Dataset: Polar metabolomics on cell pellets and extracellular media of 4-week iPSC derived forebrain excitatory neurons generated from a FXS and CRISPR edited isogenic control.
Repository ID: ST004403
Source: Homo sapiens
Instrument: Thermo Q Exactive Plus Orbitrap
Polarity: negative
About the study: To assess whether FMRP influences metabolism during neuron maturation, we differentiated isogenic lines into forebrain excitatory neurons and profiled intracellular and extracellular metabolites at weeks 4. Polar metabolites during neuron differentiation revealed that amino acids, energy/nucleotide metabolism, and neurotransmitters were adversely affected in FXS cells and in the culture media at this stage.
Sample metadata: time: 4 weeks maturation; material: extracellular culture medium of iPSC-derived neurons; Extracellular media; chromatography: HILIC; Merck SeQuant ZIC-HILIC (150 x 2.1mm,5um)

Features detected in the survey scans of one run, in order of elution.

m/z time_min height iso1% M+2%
201.078 12.05 1.0e6 - -
97.039 12.05 9.8e5 - -
111.055 12.05 9.8e5 - -
164.046 12.05 9.8e5 - -
94.003 12.05 9.5e5 - -
150.030 12.05 9.1e5 - -
108.055 12.05 8.7e5 - -
158.046 12.05 8.5e5 - -
191.057 12.05 7.9e5 - -
134.071 12.05 7.8e5 - -
178.061 12.05 7.7e5 - -
135.030 12.05 7.1e5 - -
147.030 12.05 7.1e5 - -
151.050 12.05 6.8e5 - -
138.030 12.05 6.6e5 - -
225.089 12.05 6.4e5 9 -
114.018 12.05 6.4e5 - -
179.057 12.05 6.4e5 - -
135.067 12.05 6.3e5 - -
96.008 12.05 6.1e5 - -
203.093 12.05 6.1e5 - -
132.019 12.05 6.1e5 - -
113.034 12.05 6.0e5 - -
135.019 12.05 6.0e5 - -
133.059 12.05 5.9e5 - -
191.093 12.05 5.8e5 - -
159.030 12.05 5.7e5 - -
155.035 12.05 5.5e5 - -
160.062 12.05 5.5e5 - -
211.073 12.05 5.3e5 - -
98.035 12.05 5.0e5 - -
172.051 12.05 4.9e5 - -
137.046 12.05 4.7e5 - -
104.024 12.05 4.7e5 - -
230.105 12.05 4.6e5 - -
185.046 12.05 4.6e5 - -
151.062 12.05 4.6e5 - -
143.035 12.05 4.4e5 - -
176.057 12.05 4.4e5 - -
118.004 12.05 4.3e5 - -
170.046 12.05 4.2e5 - -
242.105 12.05 3.9e5 - -
190.062 12.05 3.8e5 - -
79.029 12.05 3.8e5 - -
76.987 12.05 3.5e5 - -
147.055 12.05 3.5e5 - -
212.057 12.05 3.5e5 - -
146.046 12.05 3.4e5 - -
244.084 12.05 3.2e5 3 -
149.054 12.05 3.2e5 - -
207.088 12.05 3.2e5 - -
126.030 12.05 3.2e5 - -
97.003 12.05 3.2e5 - -
144.019 12.05 3.1e5 - -
182.056 12.05 3.1e5 - -
109.003 12.05 3.0e5 - -
134.046 12.05 2.9e5 - -
192.077 12.05 2.9e5 - -
257.116 12.05 2.8e5 5 -
94.040 12.05 2.8e5 - -
180.041 12.05 2.8e5 - -
174.041 12.05 2.8e5 - -
168.041 12.05 2.7e5 - -
165.041 12.05 2.7e5 - -
227.105 12.05 2.6e5 - -
187.073 12.05 2.6e5 - -
141.066 12.05 2.6e5 - -
215.068 12.05 2.6e5 - -
121.059 12.05 2.4e5 - -
186.041 12.05 2.4e5 - -
155.045 12.05 2.3e5 - -
254.105 12.05 2.3e5 - -
217.084 12.05 2.3e5 - -
256.084 12.05 2.2e5 - -
160.070 12.05 2.2e5 - -
221.068 12.05 2.2e5 - -
231.100 12.05 2.2e5 - -
197.058 12.05 2.1e5 - -
216.052 12.05 2.1e5 - -
96.044 12.05 2.1e5 - -
153.066 12.15 5.1e5 - -
173.046 12.17 1.4e6 - -
198.078 12.17 1.2e6 11 -
214.073 12.17 1.1e6 - -
190.073 12.17 1.0e6 - -
210.078 12.17 8.9e5 11 -
166.061 12.17 8.8e5 - -
228.089 12.17 7.9e5 11 2
183.067 12.17 7.7e5 - -
161.082 12.17 6.9e5 - -
156.056 12.17 6.8e5 - -
205.073 12.17 6.7e5 - -
89.013 12.17 6.7e5 - -
212.094 12.17 6.6e5 - -
199.062 12.17 6.5e5 - -
176.046 12.17 6.4e5 - -
169.051 12.17 5.9e5 - -
158.071 12.17 5.8e5 - -
142.040 12.17 5.6e5 - -
255.100 12.17 5.2e5 - -
241.084 12.17 5.0e5 - -
229.084 12.17 4.8e5 3 -
226.073 12.17 4.8e5 - -
176.082 12.17 4.7e5 - -
240.089 12.17 4.5e5 - -
237.089 12.17 4.4e5 - -
115.029 12.17 4.4e5 - -
117.045 12.17 4.4e5 - -
243.100 12.17 4.3e5 - -
232.084 12.17 4.0e5 - -
215.093 12.17 4.0e5 - -
189.041 12.17 3.9e5 - -
246.100 12.17 3.9e5 - -
182.046 12.17 3.9e5 - -
197.083 12.17 3.8e5 - -
239.105 12.17 3.8e5 - -
218.068 12.17 3.7e5 - -
223.074 12.17 3.5e5 - -
213.078 12.17 3.5e5 - -
230.068 12.17 3.3e5 - -
218.104 12.17 3.3e5 - -
251.105 12.17 3.3e5 - -
253.084 12.17 3.2e5 - -
224.094 12.17 3.2e5 - -
181.051 12.17 3.1e5 - -
220.084 12.17 3.1e5 - -
122.071 12.17 3.0e5 - -
252.100 12.17 2.9e5 - -
269.116 12.17 2.8e5 - -
267.100 12.17 2.7e5 - -
271.095 12.17 2.6e5 - -
258.100 12.17 2.6e5 - -
259.095 12.17 2.6e5 - -
93.045 12.17 2.6e5 - -
231.089 12.17 2.5e5 - -
170.072 12.17 2.4e5 - -
234.100 12.17 2.4e5 - -
178.073 12.17 2.4e5 - -
215.057 12.17 2.3e5 - -
174.030 12.17 2.3e5 - -
227.068 12.17 2.3e5 - -
264.101 12.17 2.3e5 - -
163.050 12.17 2.2e5 - -
149.071 12.17 2.2e5 - -
195.067 12.17 2.2e5 - -
282.111 12.17 2.1e5 - -
144.056 12.20 1.5e6 - -
146.071 12.20 1.2e6 8 -
133.040 12.20 1.2e6 - -
116.024 12.20 1.2e6 - -
111.019 12.20 1.0e6 - -
173.082 12.20 1.0e6 - -
135.055 12.20 9.1e5 - -
184.062 12.20 8.8e5 - -
123.019 12.20 8.3e5 - -
174.066 12.20 8.3e5 - -
120.019 12.20 7.9e5 - -
188.057 12.20 7.7e5 - -
185.083 12.20 7.3e5 - -
139.050 12.20 7.2e5 - -
140.045 12.20 6.8e5 - -
96.055 12.20 6.6e5 - -
158.035 12.20 6.4e5 - -
196.062 12.20 6.3e5 - -
119.060 12.20 6.3e5 - -
146.054 12.20 6.3e5 - -
213.089 12.20 6.2e5 - -
200.094 12.20 6.2e5 - -
193.072 12.20 6.1e5 - -
200.057 12.20 5.6e5 - -
174.078 12.20 5.6e5 - -
165.077 12.20 5.5e5 - -
164.082 12.20 5.5e5 - -
149.035 12.20 5.3e5 - -
162.078 12.20 5.0e5 - -
127.050 12.20 4.7e5 - -
177.041 12.20 4.4e5 - -
203.057 12.20 4.4e5 - -
180.077 12.20 4.3e5 - -
162.030 12.20 4.3e5 - -
217.073 12.20 4.1e5 - -
199.073 12.20 4.1e5 - -
219.088 12.20 3.8e5 - -
115.014 12.20 3.3e5 - -
188.093 12.20 3.2e5 - -
201.089 12.20 3.1e5 - -
153.030 12.20 2.9e5 - -
119.035 12.20 2.8e5 - -
186.067 12.20 2.5e5 - -
206.068 12.20 2.4e5 - -
149.082 12.20 2.4e5 - -
194.057 12.20 2.4e5 - -
141.020 12.20 2.3e5 - -
164.057 12.20 2.2e5 - -
126.019 12.20 2.2e5 - -
108.032 12.20 2.2e5 - -
137.071 12.20 2.1e5 - -
131.060 12.20 2.1e5 - -
100.984 12.24 2.3e5 - -
90.970 12.27 2.5e5 - -
121.028 12.44 5.1e5 - -
193.035 12.46 4.7e5 - -
228.089 12.46 6.4e5 11 -
225.089 12.46 5.7e5 16 28
237.090 12.46 4.2e5 - -
226.073 12.46 3.6e5 - -
229.084 12.46 3.4e5 - -
239.105 12.46 3.0e5 - -
267.100 12.46 2.8e5 6 -
246.100 12.46 2.5e5 - -
224.094 12.46 2.3e5 - -
269.116 12.46 2.3e5 - -
251.105 12.46 2.3e5 - -
252.100 12.46 2.1e5 - -
86.023 12.48 1.3e6 - -
120.019 12.48 1.1e6 - -
94.003 12.48 1.0e6 - -
117.019 12.48 8.8e5 - -
108.038 12.48 7.8e5 - -
174.078 12.48 6.8e5 - -
132.019 12.48 6.7e5 - -
89.013 12.48 6.0e5 - -
156.056 12.48 5.8e5 - -
76.003 12.48 5.7e5 - -
203.057 12.48 5.4e5 - -
76.987 12.48 5.4e5 - -
232.084 12.48 5.3e5 3 -
243.100 12.48 4.6e5 - -
255.100 12.48 4.5e5 6 -
180.077 12.48 4.3e5 - -
241.084 12.48 4.1e5 - -
230.105 12.48 4.0e5 - -
123.030 12.48 3.9e5 - -
134.046 12.48 3.6e5 - -
100.003 12.48 3.6e5 - -
242.105 12.48 3.5e5 - -
73.016 12.48 3.4e5 - -
240.089 12.48 3.3e5 5 -
230.068 12.48 3.3e5 - -
182.047 12.48 3.3e5 - -
84.027 12.48 3.2e5 - -
189.041 12.48 3.1e5 - -
188.093 12.48 3.1e5 - -
220.084 12.48 3.0e5 - -
253.084 12.48 2.9e5 - -
244.084 12.48 2.9e5 - -
158.054 12.48 2.8e5 - -
231.089 12.48 2.7e5 - -
164.065 12.48 2.4e5 - -
156.041 12.48 2.4e5 - -
227.105 12.48 2.3e5 - -
127.014 12.48 2.3e5 - -
129.029 12.48 2.3e5 - -
185.090 12.53 3.3e5 - -
319.064 12.56 4.3e5 - -
154.061 12.58 1.2e6 - -
76.969 12.58 5.7e5 - -
237.124 12.58 3.8e5 - -
169.097 12.58 2.8e5 - -
265.057 12.58 2.2e5 3 -
313.186 12.60 6.7e5 15 -
116.927 12.68 9.7e5 - -
194.905 12.75 7.7e5 - -
126.055 12.75 2.3e5 - -
136.051 12.80 7.0e5 8 -
232.925 12.85 2.1e5 - -
173.957 12.89 2.2e5 - -
154.946 12.94 5.9e5 - -
76.969 12.94 5.6e5 - -
136.051 13.04 1.2e6 - -
90.008 13.04 7.9e5 - -
93.008 13.04 6.2e5 - -
117.019 13.04 2.9e5 - -
228.089 13.04 2.5e5 - -
147.030 13.04 2.2e5 - -
131.081 13.06 1.3e6 - -
195.086 13.09 7.8e5 - -
369.198 13.09 5.1e5 12 -
235.079 13.09 3.2e5 - -
178.059 13.11 2.7e5 - -
179.124 13.11 2.1e5 - -
225.089 13.19 3.2e5 - -
243.100 13.19 2.2e5 - -
107.024 13.21 1.2e6 - -
175.062 13.21 1.1e6 8 -
93.008 13.21 9.3e5 - -
186.078 13.21 9.1e5 - -
108.019 13.21 8.8e5 - -
110.035 13.21 8.6e5 - -
149.046 13.21 7.9e5 - -
146.035 13.21 7.5e5 - -
119.024 13.21 7.3e5 - -
173.046 13.21 7.1e5 - -
125.035 13.21 6.4e5 - -
198.078 13.21 6.1e5 - -
164.046 13.21 5.9e5 - -
111.019 13.21 5.7e5 - -
216.089 13.21 5.5e5 - -
214.073 13.21 5.3e5 - -
152.046 13.21 5.1e5 - -
150.030 13.21 4.8e5 - -
138.030 13.21 4.6e5 - -
123.019 13.21 4.6e5 - -
191.057 13.21 4.4e5 - -
228.089 13.21 4.1e5 - -
117.020 13.21 4.1e5 - -
158.046 13.21 3.9e5 - -
210.078 13.21 3.8e5 - -
94.003 13.21 3.7e5 - -
120.019 13.21 3.6e5 - -
188.057 13.21 3.6e5 - -
89.013 13.21 3.6e5 - -
134.071 13.21 3.5e5 - -
147.030 13.21 3.5e5 - -
213.089 13.21 3.5e5 - -
178.062 13.21 3.5e5 - -
205.073 13.21 3.4e5 - -
159.030 13.21 3.4e5 - -
158.035 13.21 3.2e5 - -
183.067 13.21 3.2e5 - -
203.093 13.21 3.2e5 - -
140.045 13.21 3.1e5 - -
135.019 13.21 3.1e5 - -
200.094 13.21 3.1e5 - -
200.057 13.21 3.0e5 - -
199.062 13.21 2.9e5 - -
135.030 13.21 2.9e5 - -
172.051 13.21 2.8e5 - -
132.019 13.21 2.8e5 - -
176.046 13.21 2.8e5 - -
174.078 13.21 2.7e5 - -
160.062 13.21 2.7e5 - -
241.084 13.21 2.6e5 - -
162.030 13.21 2.6e5 - -
191.093 13.21 2.5e5 - -
177.041 13.21 2.5e5 - -
232.084 13.21 2.5e5 - -
226.073 13.21 2.4e5 - -
76.003 13.21 2.4e5 - -
255.100 13.21 2.4e5 - -
185.046 13.21 2.4e5 - -
155.035 13.21 2.3e5 - -
190.062 13.21 2.3e5 - -
162.078 13.21 2.3e5 - -
176.057 13.21 2.3e5 - -
211.073 13.21 2.2e5 - -
118.004 13.21 2.2e5 - -
230.105 13.21 2.1e5 - -
173.046 13.33 8.8e5 - -
214.073 13.33 6.2e5 - -
120.019 13.33 5.2e5 - -
228.089 13.33 4.5e5 - -
147.030 13.33 4.1e5 - -
196.062 13.33 3.8e5 - -
200.094 13.33 3.7e5 - -
199.062 13.33 3.3e5 - -
174.078 13.33 3.2e5 - -
225.089 13.33 3.2e5 - -
241.084 13.33 3.1e5 - -
217.073 13.33 3.1e5 - -
155.035 13.33 3.0e5 - -
172.051 13.33 2.8e5 - -
243.100 13.33 2.6e5 - -
190.062 13.33 2.6e5 - -
230.105 13.33 2.5e5 - -
226.073 13.33 2.4e5 - -
240.089 13.33 2.3e5 - -
239.105 13.33 2.3e5 - -
255.100 13.33 2.2e5 - -
242.105 13.33 2.1e5 - -
132.039 13.33 2.1e5 - -
170.046 13.33 2.1e5 - -
107.024 13.35 1.3e6 - -
147.067 13.35 1.2e6 - -
162.066 13.35 1.1e6 - -
93.008 13.35 1.1e6 - -
108.019 13.35 1.1e6 - -
186.078 13.35 1.0e6 - -
177.077 13.35 7.1e5 - -
119.024 13.35 7.0e5 - -
164.046 13.35 6.9e5 - -
116.024 13.35 6.4e5 - -
190.073 13.35 5.5e5 - -
117.020 13.35 5.4e5 - -
94.003 13.35 5.1e5 - -
138.030 13.35 4.6e5 - -
188.057 13.35 4.6e5 - -
205.073 13.35 4.5e5 - -
178.062 13.35 4.5e5 - -
135.030 13.35 4.0e5 - -
176.046 13.35 3.9e5 - -
200.057 13.35 3.5e5 - -
132.019 13.35 3.5e5 - -
213.089 13.35 3.4e5 - -
160.062 13.35 3.4e5 - -
151.061 13.35 3.3e5 - -
159.030 13.35 3.3e5 - -
135.067 13.35 3.2e5 - -
137.046 13.35 3.2e5 - -
110.043 13.35 3.2e5 - -
